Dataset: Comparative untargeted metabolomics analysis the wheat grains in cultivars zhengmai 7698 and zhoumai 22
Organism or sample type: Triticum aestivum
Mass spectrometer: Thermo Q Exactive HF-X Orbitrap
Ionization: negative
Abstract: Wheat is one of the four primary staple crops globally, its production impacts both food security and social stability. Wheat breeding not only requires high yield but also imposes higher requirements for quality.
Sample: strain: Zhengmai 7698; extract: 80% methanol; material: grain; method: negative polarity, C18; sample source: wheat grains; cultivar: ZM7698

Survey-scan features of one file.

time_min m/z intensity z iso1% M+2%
6.62 581.1574 1.4e6 - - -
6.62 535.0016 1.3e6 - - -
6.62 545.0442 1.2e6 - - -
6.62 643.0424 1.0e6 - - -
6.62 211.1335 1.0e6 - - -
6.62 607.0207 1.0e6 - - -
6.62 460.9857 1.0e6 - - -
6.63 331.1892 3.6e6 - - -
6.63 347.1840 2.6e6 - - -
6.63 513.1698 2.1e6 - - -
6.63 185.1177 1.7e6 - - -
6.63 502.9952 1.6e6 - - -
6.64 221.1544 6.8e6 - - -
6.64 361.1635 5.9e6 1 21 -
6.64 220.1465 2.8e6 - - -
6.64 429.1508 1.2e6 - - -
6.65 195.1384 4.4e6 - - -
6.65 239.1287 3.5e6 - - -
6.65 307.1164 1.5e6 - - -
6.65 332.9787 1.1e6 - - -
6.66 447.1982 2.4e6 - - -
6.66 515.1858 1.5e6 - - -
6.66 515.0325 1.2e6 - - -
6.66 395.0314 1.0e6 - - -
6.69 369.2283 4.5e6 1 24 -
6.69 329.1736 4.3e6 1 20 -
6.69 437.2157 2.3e6 - - -
6.69 443.1666 2.2e6 - - -
6.69 223.1337 1.7e6 - - -
6.69 511.1538 1.5e6 - - -
6.71 210.0768 1.2e6 - - -
6.71 343.2490 1.0e6 - - -
6.72 412.9667 7.2e6 - - -
6.72 459.2027 6.0e6 1 26 -
6.72 243.1600 5.5e6 - - -
6.72 265.1418 3.4e6 - - -
6.72 287.1865 2.2e6 - - -
6.72 346.9752 1.9e6 - - -
6.72 587.0141 1.7e6 - - -
6.72 384.1666 1.3e6 - - -
6.72 633.0389 1.3e6 - - -
6.73 331.2491 3.8e6 - - -
6.73 561.0178 1.1e6 - - -
6.74 533.0233 1.0e6 - - -
6.77 293.2124 1.3e6 - - -
6.77 259.1914 1.0e6 - - -
6.78 390.2399 2.9e6 - - -
6.78 227.1650 1.6e6 - - -
6.78 251.1651 1.5e6 - - -
6.78 271.1917 1.2e6 - - -
6.79 499.2914 1.5e6 - - -
6.80 295.1915 2.4e6 - - -
6.80 249.1495 2.0e6 - - -
6.81 291.1603 2.6e6 - - -
6.81 287.1264 2.3e6 - - -
6.82 361.2863 1.7e6 - - -
6.84 353.1136 2.6e6 - - -
6.84 349.2153 1.4e6 - - -
6.84 417.2027 1.2e6 - - -
6.84 443.0832 1.1e6 - - -
6.85 315.2541 1.7e6 - - -
6.87 365.2333 1.3e6 - - -
6.87 267.1602 1.3e6 - - -
6.87 343.2127 1.2e6 - - -
6.88 232.9840 2.7e6 - - -
6.88 187.1333 1.6e6 - - -
6.88 363.2179 1.1e6 - - -
6.88 235.1338 1.1e6 - - -
6.89 433.2807 1.9e6 - - -
6.90 511.1839 1.2e6 - - -
6.91 517.2010 5.2e6 1 27 -
6.91 585.1888 3.4e6 1 23 -
6.91 653.1762 2.0e6 - - -
6.91 443.1962 1.3e6 - - -
6.91 371.1971 1.3e6 - - -
6.91 721.1640 1.2e6 - - -
6.92 345.0317 1.3e6 - - -
6.92 193.0866 1.1e6 - - -
6.93 277.1421 1.8e6 - - -
6.95 323.2227 1.3e6 - - -
6.97 501.3069 2.7e6 1 29 -
6.98 341.2697 2.7e6 1 23 -
6.98 569.2945 1.4e6 - - -
7.00 315.1368 1.1e6 - - -
7.00 257.1758 2.7e6 - - -
7.00 279.1578 2.0e6 - - -
7.02 447.1982 1.7e6 - - -
7.02 333.2050 1.3e6 - - -
7.02 237.1165 1.0e6 - - -
7.03 515.1855 1.1e6 - - -
7.04 543.2968 6.5e6 1 36 9
7.04 271.1916 1.2e6 - - -
7.04 487.3280 1.2e6 - - -
7.05 462.9637 7.5e6 1 8 -
7.05 313.0787 4.3e6 - - -
7.05 297.0471 2.2e6 - - -
7.05 396.9720 1.4e6 - - -
7.05 395.2052 1.4e6 - - -
7.06 269.1313 1.3e6 - - -
7.08 357.2648 2.3e6 - - -
